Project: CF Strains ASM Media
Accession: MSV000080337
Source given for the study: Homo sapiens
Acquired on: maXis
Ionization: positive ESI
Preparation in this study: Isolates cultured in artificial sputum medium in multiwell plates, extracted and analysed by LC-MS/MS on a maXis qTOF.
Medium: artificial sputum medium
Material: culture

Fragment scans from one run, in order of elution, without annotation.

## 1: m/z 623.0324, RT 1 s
+++, above 33% of base peak | 623.0289; 540.0051; 558.0170; 477.9898; 475.9951; 393.9678
++, 8-33% | 455.9836; 457.9843; 125.9930; 541.0118; 411.9850; 351.9581; 291.9349; 413.9763; 334.9515; 248.9813; 123.0093; 329.9537; 416.9532; 190.9780; 394.9726; 476.0937; 574.7955; 337.2036; 348.9449; 331.9484; 206.9725; 353.9442; 378.8463; 210.0085; 270.0119; 414.9795; 602.0261; 332.9444; 559.0095; 204.9747

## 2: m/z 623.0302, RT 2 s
+++, above 33% of base peak | 540.0048; 623.0291; 477.9850
++, 8-33% | 351.9601; 413.9716; 558.0165; 455.9863; 289.9432; 541.0071; 393.9694; 331.9530; 231.9547; 537.2781; 105.9833; 125.9925; 248.9738; 186.9911; 476.0023; 349.9651
+, below 8% | 291.9333; 415.9844; 478.9887; 202.9742; 373.9586; 394.9751; 266.9899; 494.0132; 457.9742

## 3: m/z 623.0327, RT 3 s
+++, above 33% of base peak | 623.0297; 540.0021
++, 8-33% | 558.0176; 477.9891; 393.9672; 415.9624; 455.9841; 541.0046; 373.9583; 294.0382; 331.9572; 76.1014; 383.3947; 142.0080; 329.9464; 559.0184; 366.8291; 476.0467; 351.9590; 291.0327; 620.4181
+, below 8% | 289.9394; 411.9817; 269.9287; 416.0011; 621.3771; 476.9865; 475.9931; 478.9875; 457.9739; 542.0130

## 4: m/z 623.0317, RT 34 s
+++, above 33% of base peak | 540.0040; 623.0311; 477.9925
++, 8-33% | 558.0175; 455.9868; 475.9978; 393.9646; 415.9674; 540.9927; 331.9497; 493.9991; 413.9783; 274.9330; 351.9577; 621.2501; 266.9266; 209.0102; 245.9407; 250.9098; 562.7306; 559.0564; 457.9777; 333.9425; 414.9691; 497.0087
+, below 8% | 289.9339

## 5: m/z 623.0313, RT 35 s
+++, above 33% of base peak | 623.0318; 540.0056; 477.9851
++, 8-33% | 413.9818; 415.9687; 558.0138; 393.9743; 351.9615; 495.9771; 475.9854; 331.9574; 186.9639; 250.0320; 285.9533; 265.9467; 326.6614; 433.9893; 287.9413; 540.0601; 419.0179; 232.9880; 332.9922; 248.9754; 290.9455; 373.9622; 455.9914; 478.9973; 457.9791; 289.9431; 498.9668; 456.9889; 541.0144
+, below 8% | 559.0173; 476.9954

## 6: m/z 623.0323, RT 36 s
+++, above 33% of base peak | 540.0058; 623.0327; 475.9887; 393.9714
++, 8-33% | 455.9922; 477.9873; 558.0172; 352.9475; 505.0573; 540.0679; 373.9755; 457.9781; 291.9424; 478.9939; 541.0013; 384.4152; 170.9695; 171.1307; 372.0406; 351.9606; 336.9511; 331.9524; 191.0001; 333.9483; 287.9447; 501.0558; 413.9748; 456.9912; 329.9590; 559.0253

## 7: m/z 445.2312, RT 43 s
+++, above 33% of base peak | 233.0677
++, 8-33% | 234.0725; 244.1290; 215.1400; 129.1017; 213.1228; 183.1098; 201.1241; 232.9794
+, below 8% | 331.1537; 199.1149; 226.1158; 217.0803; 157.0599; 217.1217; 171.0788; 225.1334; 131.8608; 304.0967; 325.0398; 84.0468; 203.0707; 186.1279; 102.0554; 236.0784; 273.8696; 187.0810; 276.1121; 132.0823; 151.0572; 173.0605; 200.1838; 234.1612; 159.0968; 227.1872; 393.1914

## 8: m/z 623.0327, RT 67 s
+++, above 33% of base peak | 540.0078; 623.0306; 477.9879; 558.0145
++, 8-33% | 455.9877; 331.9576; 540.0925; 191.9572; 415.9676; 309.9477; 457.9809; 413.9767; 476.0016; 289.9415; 290.0092; 263.9825; 327.9739; 358.3839; 395.9627; 479.9906; 271.9645; 498.8708; 540.1384; 541.0106; 311.9389; 351.9554; 315.1490; 557.7899; 265.9466; 203.0185; 333.9487; 247.9366; 516.8337; 147.0116; 185.9459; 349.9668

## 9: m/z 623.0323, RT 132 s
+++, above 33% of base peak | 623.0303; 540.0047; 477.9914; 393.9730
++, 8-33% | 127.9884; 455.9825; 475.9894; 413.9919; 373.9647; 416.9532; 558.0208; 391.9755; 331.9549; 541.0629; 167.9985; 150.0642; 381.8547; 495.9802; 287.9547; 531.6484; 541.0085; 457.9920; 287.2703; 101.9901; 392.9702; 477.0136; 250.9695; 540.8872; 248.9173; 395.9739; 342.7970; 349.9668; 446.9301; 542.0048; 169.9909; 333.9554

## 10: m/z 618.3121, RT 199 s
+++, above 33% of base peak | 540.0087; 227.1009; 413.9772; 415.9626; 477.9994; 558.0154; 475.9873; 86.0633; 146.9730; 522.2388; 138.0210; 184.1098; 475.2609; 342.1649; 86.0965; 245.1209; 265.0362; 354.9411; 572.3574
++, 8-33% | 208.9582; 261.1188; 277.1487; 379.2407; 511.7079; 107.9073; 384.6719; 393.9773; 618.3146; 209.1163; 391.9657; 410.2259; 412.0034; 121.9795; 201.1195; 246.1181; 284.1318

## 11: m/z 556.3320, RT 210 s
+++, above 33% of base peak | 199.1452; 171.1500
++, 8-33% | 116.0691; 328.1855; 231.0943; 215.1398; 168.8088; 229.1571; 297.1829; 72.0826; 199.1094; 309.1720; 225.1216; 292.1497; 325.1690; 425.3043; 213.1897; 110.0721; 206.1008; 398.2254; 267.2142; 428.1993; 117.0749; 232.1095; 218.1113; 311.1325; 420.2564; 343.2007; 326.1734; 415.2711; 86.0911; 214.0933; 230.1029; 217.0850; 286.1699; 553.7981

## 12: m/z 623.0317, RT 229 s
+++, above 33% of base peak | 540.0084; 558.0131; 623.0318
++, 8-33% | 477.9884; 541.0256; 86.0965; 455.9821; 208.9641; 457.9868; 289.9426; 331.9601; 320.1204; 279.1347; 415.9770; 201.1211; 368.2769; 406.2218; 336.9481; 393.9626; 277.1091; 321.7041; 405.1928; 151.0081; 292.1185; 353.9601; 370.1103; 460.0183; 333.9498; 334.9623; 351.9600; 383.2386; 233.0854; 412.1609; 400.8708; 274.9261; 351.1786

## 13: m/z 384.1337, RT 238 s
+++, above 33% of base peak | 223.0867; 211.0861
++, 8-33% | 366.1186; 224.0916; 369.0773; 351.0937; 156.1372; 367.1339; 212.0904; 384.1345
+, below 8% | 183.0918; 341.1136; 174.0564; 370.0824; 178.1192; 181.0721; 205.1319; 171.1125; 110.0720; 354.0995; 328.1074; 250.0698; 256.0909; 182.0042; 180.0698; 253.0935; 149.0263; 210.0816; 251.0736; 282.0970; 225.0920; 198.0783; 281.0922; 132.0685; 340.0974; 141.9464

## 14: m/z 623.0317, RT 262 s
+++, above 33% of base peak | 623.0314; 540.0085; 455.9898
++, 8-33% | 477.9875; 475.9943; 558.0152; 430.1180; 476.9967; 413.9743; 102.9460; 247.9369; 478.9980; 225.0083; 478.9697; 312.8984; 457.9928; 530.8654; 290.9427; 329.0840; 362.8500; 541.0680; 393.9700; 140.8992; 406.9198; 287.9583; 351.0166; 618.3107; 331.9531; 243.9404; 248.9050; 434.9716; 442.1651; 123.9968; 494.8966; 534.6690; 151.0034

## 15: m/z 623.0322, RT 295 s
+++, above 33% of base peak | 623.0320; 540.0091; 477.9888; 393.9736; 352.9483
++, 8-33% | 541.0064; 558.0192; 511.1692; 365.0912; 201.8534; 146.0300; 416.9475; 491.4399; 268.9865; 229.9941; 333.9520; 435.9961; 270.9200; 476.0125; 221.9354; 406.9036; 417.0387; 447.3717; 524.9824; 115.0724; 207.9855; 277.2617; 228.9131; 415.9733; 427.0027; 478.9914; 400.2228; 433.9811; 82.9460; 456.9627; 153.0966

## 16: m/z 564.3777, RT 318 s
+++, above 33% of base peak | 564.3768; 423.1132
++, 8-33% | 262.9726; 255.9667; 211.0874; 371.1515; 388.9141; 267.1865; 137.0304; 215.0918; 164.9286; 126.0371; 349.0193; 505.1688; 221.0362; 208.1002; 168.0612; 330.2135; 349.0601; 417.1685; 395.9590; 316.1133; 373.9639; 331.8555; 352.8661; 452.0170; 476.1936; 471.1275; 529.0163; 398.0939; 411.1771; 402.1019; 423.0601; 362.8498; 412.7143; 374.8601

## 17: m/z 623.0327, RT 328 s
+++, above 33% of base peak | 623.0300; 540.0035; 477.9904; 393.9761; 558.0106
++, 8-33% | 455.9871; 415.9699; 494.0180; 475.9912; 417.0031; 564.2656; 87.0382; 249.9824; 571.1380; 544.9230; 300.0687; 290.9316; 391.9774; 476.9977; 618.4998; 243.9440; 290.9553; 429.1135; 479.3537; 186.9454; 331.9505; 541.9989; 290.0147; 287.0050; 525.7400; 416.9544; 244.9260; 354.0031; 395.9600; 292.9321; 342.0182

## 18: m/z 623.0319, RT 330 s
+++, above 33% of base peak | 540.0057; 623.0385; 558.0069; 477.9856
++, 8-33% | 415.9796; 475.9943; 395.9651; 362.0594; 131.0017; 496.0077; 247.9333; 292.9283; 473.9023; 399.7502; 413.9702; 336.0772; 545.9484; 207.9858; 335.9970; 621.4247; 287.9518; 320.2340; 186.9669; 154.0132; 245.9441; 333.1754; 453.1129; 316.9449; 391.9846; 382.7688; 433.9982; 455.9918; 190.9811; 481.2526; 619.8372; 285.9415

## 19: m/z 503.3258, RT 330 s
+++, above 33% of base peak | 244.1701; 260.1628
++, 8-33% | 245.1720; 261.1661; 413.1189; 151.0744; 138.1264; 243.1650; 163.1111; 85.8644; 175.0854; 262.8763; 170.9307; 353.0309
+, below 8% | 164.9340; 353.1579; 260.1118; 380.0667; 356.8359; 410.0780; 273.1268; 373.0770; 131.0222; 243.9437; 250.9794; 306.9565; 156.1346; 163.0680; 304.1628; 339.2222; 164.9799; 293.1359; 369.0983; 247.9966; 344.0980; 470.9297

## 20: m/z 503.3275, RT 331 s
+++, above 33% of base peak | 244.1686; 260.1649; 245.1786
++, 8-33% | 159.0656; 261.1690; 257.7543; 200.9790; 177.0663
+, below 8% | 357.9406; 393.2191; 407.1727; 341.2351; 109.1003; 487.3243; 316.8705; 262.1773; 350.0380; 53.9349; 262.8054; 407.2489; 503.3344; 350.2835; 402.8442; 489.3098; 213.0474; 242.1530; 413.1471; 294.0930; 191.0278; 260.2817; 414.1093; 473.2879; 195.8745; 457.1246; 243.0999; 338.2709

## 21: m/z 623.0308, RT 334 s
+++, above 33% of base peak | 621.4150; 540.0107; 623.0332; 415.9683; 477.9859; 541.0203
++, 8-33% | 475.9918; 413.9724; 269.9720; 393.9658; 455.9856; 311.1392; 353.9532; 379.1446; 331.9861; 268.9409; 120.0880; 352.0303; 330.9691; 621.0869; 263.0115; 305.1062; 621.2553; 621.5139; 380.8069; 291.9423; 601.9359; 318.1419; 348.7744; 383.2275; 420.6922; 437.0096; 555.1036; 245.9439; 525.0145; 559.7546

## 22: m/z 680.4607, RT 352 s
+++, above 33% of base peak | 680.4670
++, 8-33% | 439.2317; 351.0205; 622.0315; 165.0897; 563.2878; 248.1405; 349.1422; 639.0397; 197.1898; 604.4017; 369.9619; 396.1059; 110.0950; 263.1148; 355.8339; 357.9105; 623.0258; 340.8496; 436.4033; 123.0138; 446.7921; 350.9833; 469.1755; 195.1406; 197.9554; 368.7088; 158.9039; 405.2176; 482.2210; 361.1974; 488.4923; 238.8538; 331.9899; 250.9321; 302.8917

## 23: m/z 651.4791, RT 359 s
+++, above 33% of base peak | 337.2336
++, 8-33% | 338.2381; 453.1793; 341.1982; 286.1430; 552.0682; 549.9172; 303.0507; 465.0809; 607.0042; 623.4672; 130.9971; 173.1285; 549.0831; 335.2296; 341.2228; 242.0285; 319.2200; 521.2092; 248.2939; 456.3173; 599.1058; 425.2015; 434.9675; 488.0265; 491.3300; 192.9889; 320.2409; 357.2112; 226.9745; 438.8942; 259.1284; 462.2260; 518.2952; 359.2166; 464.0998

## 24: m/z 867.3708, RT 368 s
+++, above 33% of base peak | 453.1673
++, 8-33% | 454.1704; 455.1719
+, below 8% | 437.1887; 456.1748; 201.7658; 438.1759; 418.1964; 450.4968; 375.8037; 359.7628; 453.7569; 451.1426; 453.2629; 623.3079; 612.8900; 455.0736; 472.2630; 742.0247; 279.1216; 456.5038; 450.2980; 329.0261; 393.3054; 327.1358; 607.5474; 770.3776; 359.1635; 452.9388; 725.0015; 451.3537; 454.4801; 764.4853; 379.0167; 796.6847; 392.9309

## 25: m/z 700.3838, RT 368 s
+++, above 33% of base peak | 286.1801
++, 8-33% | 287.1805; 437.1919
+, below 8% | 286.2284; 171.1177; 363.1414; 160.0786; 287.2872; 287.0649; 184.0757; 514.1306; 389.2867; 275.8203; 352.9557; 177.0925; 443.7924; 440.2233; 438.1918; 263.0790; 607.1115; 214.9606; 204.0878; 414.6550; 281.1611; 490.1451; 627.1401; 618.9482; 115.0873; 288.1979; 412.8921; 511.1286; 453.1715; 470.7436; 410.9192; 288.1437; 529.1169

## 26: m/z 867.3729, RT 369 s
+++, above 33% of base peak | 453.1657
++, 8-33% | 454.1709; 437.2008
+, below 8% | 455.1721; 456.1725; 129.1018; 427.1751; 95.0808; 275.7345; 453.2308; 776.9906; 457.0221; 438.2075; 702.9274; 628.9036; 493.2659; 753.9034; 258.7891; 829.0217; 184.0696; 418.8104; 454.2545; 467.0804; 674.7712; 545.3765; 418.7453; 454.0098; 752.2560; 322.9142; 497.0036; 761.9317; 762.8264; 659.0730; 717.3571; 409.4176; 453.4213

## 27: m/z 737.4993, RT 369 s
+++, above 33% of base peak | 737.5026
++, 8-33% | 438.1970; 437.1966; 543.1922; 230.9084; 537.0708; 284.8564; 320.9774; 117.0877; 642.2793; 115.0723; 292.7987; 429.0177; 130.9992; 287.1895; 734.5386; 278.0897; 419.1888; 492.9128; 412.7749; 600.9703; 674.0536; 435.9379; 439.1812; 474.0142; 601.2432; 440.7740; 343.1248; 381.9753; 611.0214; 185.0742; 529.1672; 115.0361; 577.5201; 653.1817; 151.0033

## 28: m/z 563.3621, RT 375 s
+++, above 33% of base peak | 292.1668; 294.1810
++, 8-33% | 293.1699; 153.0378; 235.9014; 273.2056; 293.2073; 505.3080; 443.5250; 377.7991; 111.0398; 313.2011; 376.9804; 545.4189; 296.1823; 390.0720; 167.0879; 270.1813; 291.1968; 396.1020; 547.0125; 295.1867; 288.1980; 297.0595; 310.1834; 151.0719; 439.2484; 291.1644; 312.1888; 503.2635; 255.0900; 335.1922; 297.2685; 358.1551; 184.0752; 313.2750

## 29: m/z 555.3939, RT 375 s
+++, above 33% of base peak | 284.2016; 272.2001
++, 8-33% | 270.1847; 285.2036; 273.2069; 286.1999; 271.1955; 164.9824; 287.2135
+, below 8% | 353.3185; 155.0733; 159.0242; 159.0723; 409.1848; 231.2653; 394.6513; 231.9278; 416.8159; 244.1703; 160.0712; 265.7590; 284.7024; 390.9047; 143.1523; 248.2815; 275.1905; 282.9309; 361.0916; 155.0361; 196.0470; 198.0561; 284.3437; 209.8649; 270.1061; 238.0465; 274.8278

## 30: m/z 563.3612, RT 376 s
+++, above 33% of base peak | 294.1838; 292.1647
++, 8-33% | 312.1883; 293.1698; 273.2043; 288.2032; 270.2071; 295.1855; 445.0663; 293.2035; 99.0425; 291.1851; 274.2083; 252.7962; 479.1391
+, below 8% | 203.9515; 272.1984; 102.0945; 116.9844; 511.3173; 172.9793; 244.1141; 293.8404; 310.1754; 386.2334; 407.0237; 266.2871; 474.9970; 502.2911; 422.7575; 465.2820; 560.8741; 212.0936; 515.3076; 385.1754; 185.0742

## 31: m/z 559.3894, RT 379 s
+++, above 33% of base peak | 272.2005; 288.1946; 270.1860
++, 8-33% | 273.2011; 289.1957; 115.0893; 246.0714; 294.1845; 287.1871; 470.0405; 303.1541; 73.9235; 473.1573; 163.1082; 250.0884; 543.3632; 235.1565; 291.2019; 112.9307; 365.1668; 292.1673; 129.9478; 305.0051; 142.9594; 155.9182; 271.1879
+, below 8% | 355.2222; 159.0514; 274.1982; 523.0252; 508.0812; 441.2914; 249.9156; 285.2018; 278.9521; 213.1080

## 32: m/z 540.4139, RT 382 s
+++, above 33% of base peak | 272.1983; 270.1850; 271.1864; 273.2024
++, 8-33% | 367.1219; 308.7590; 394.2281; 173.0812; 233.1793; 184.0777; 478.1560; 195.1211; 328.2619; 368.1625; 142.9404; 144.0763; 457.3532; 131.0113; 270.1219; 259.9510; 357.1694; 198.8622; 87.0806
+, below 8% | 123.1217; 538.4041; 272.0202; 389.0471; 167.0722; 194.0283; 243.0622; 335.1952; 493.2126; 264.2732; 450.2856; 455.1368; 461.0592

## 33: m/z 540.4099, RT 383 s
+++, above 33% of base peak | 272.2002; 270.1848
++, 8-33% | 148.1416; 168.0808; 258.1048; 273.2057; 413.2510; 271.1910; 154.1632; 523.1976; 289.2579; 172.0704; 236.0992; 437.1957; 243.0682; 177.0103
+, below 8% | 326.1294; 379.1438; 405.8850; 231.1347; 357.1428; 245.0557; 272.0954; 104.0398; 369.1966; 370.9518; 272.3414; 282.0881; 464.3000; 159.0664; 223.1003; 412.8676; 275.1106; 485.2146; 284.1988; 242.2476

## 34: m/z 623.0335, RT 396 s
+++, above 33% of base peak | 623.0367; 540.0073; 558.0191
++, 8-33% | 475.9916; 331.9511; 322.2739; 413.9789; 415.9686; 477.9904; 541.0007; 329.9640; 285.9532; 287.9444; 429.1254; 621.3734; 354.9675; 290.9950; 250.9096; 282.2752; 391.9697; 245.9280; 263.0369; 412.0197; 476.0631; 491.6774; 558.1042; 309.9688; 311.0406; 312.0020; 561.0103; 109.0295; 269.9978; 492.2329; 517.1454; 537.0796; 248.9109

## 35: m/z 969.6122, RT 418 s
+++, above 33% of base peak | 673.3767; 674.3802
++, 8-33% | 675.3821; 676.3816; 689.3510
+, below 8% | 298.1051; 666.7453; 317.2065; 566.4860; 171.1333; 695.3594; 792.2755; 793.5013; 853.2642; 319.2208; 677.2770; 691.3651; 287.9748; 214.0698; 341.2606; 672.7230; 696.3737; 843.2137; 189.1776; 242.0842; 489.1908; 359.2805; 539.2292; 569.3046; 648.3190; 700.1267; 769.2914; 561.2464; 675.8563; 503.2408; 527.3126

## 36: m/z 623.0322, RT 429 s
+++, above 33% of base peak | 321.2356; 623.0317; 540.0094; 477.9885; 413.9715
++, 8-33% | 457.9746; 322.2401; 475.9935; 250.9130; 329.2102; 323.1465; 416.9697; 246.9831; 162.0110; 333.0009; 115.9612; 343.2293; 466.9431; 57.9576; 103.0085; 271.9352; 558.0196; 186.0383; 355.7961; 321.1236; 339.2328; 317.2065; 371.9793; 541.0125; 478.9851; 173.1128; 365.2698; 340.3614; 542.2060; 290.9319; 602.0480

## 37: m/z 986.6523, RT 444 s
+++, above 33% of base peak | 482.3229
++, 8-33% | 464.3137; 341.3020; 483.3244; 342.3071; 465.3117; 421.2607; 310.3061
+, below 8% | 527.3126; 239.0655; 485.3274; 464.2549; 216.0695; 686.4549; 343.3195; 481.8581; 299.1938; 485.1758; 311.3073; 486.0983; 727.4708; 268.0482; 482.4102; 484.3283; 468.1378; 448.3727; 358.0567; 314.2322; 439.2895; 466.3245; 130.8604; 477.3350; 479.2653; 481.3259; 253.2832; 481.2779

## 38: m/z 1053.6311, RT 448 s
+++, above 33% of base peak | 549.3000; 550.3016
++, 8-33% | 551.3057; 546.3494; 379.1821; 464.6863; 544.3047; 1050.5966; 386.2139; 292.1494; 380.1693; 800.4484; 382.1423; 319.2134; 762.5025
+, below 8% | 617.0803; 547.3596; 548.3470; 700.4157; 1016.0085; 891.3650; 561.3074; 527.3152; 529.0255; 756.4218; 544.2026; 549.3663; 766.4268; 774.8201; 1049.2627; 423.7391; 937.1805; 279.2445; 1010.4340; 553.3063; 610.3975

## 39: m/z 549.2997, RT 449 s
+++, above 33% of base peak | 379.1729
++, 8-33% | 380.1770; 233.1112; 104.9903; 215.0992; 149.0179; 549.2974; 381.1742; 379.2725
+, below 8% | 288.0765; 379.1254; 323.3540; 124.0766; 450.2568; 518.1233; 95.0848; 253.1348; 351.1322; 378.9846; 488.2979; 139.0976; 269.0910; 253.0652; 168.0039; 216.0990; 547.3085; 152.0532; 276.2268; 352.1163; 131.1427; 303.1892; 459.1839; 319.2244; 379.2190; 250.9100; 249.0620

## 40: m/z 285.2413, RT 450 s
+++, above 33% of base peak | 175.0625; 186.0544; 147.0680
++, 8-33% | 146.0578; 176.0671; 200.0762; 201.0748; 202.0824; 129.0545; 211.0992; 188.0697; 161.0586; 130.0614; 159.0668; 177.0398; 115.0554; 160.0769; 199.0535; 188.1075; 144.9727; 237.0171; 117.0491; 217.0996
+, below 8% | 189.0793; 174.0531; 187.0592; 198.0980
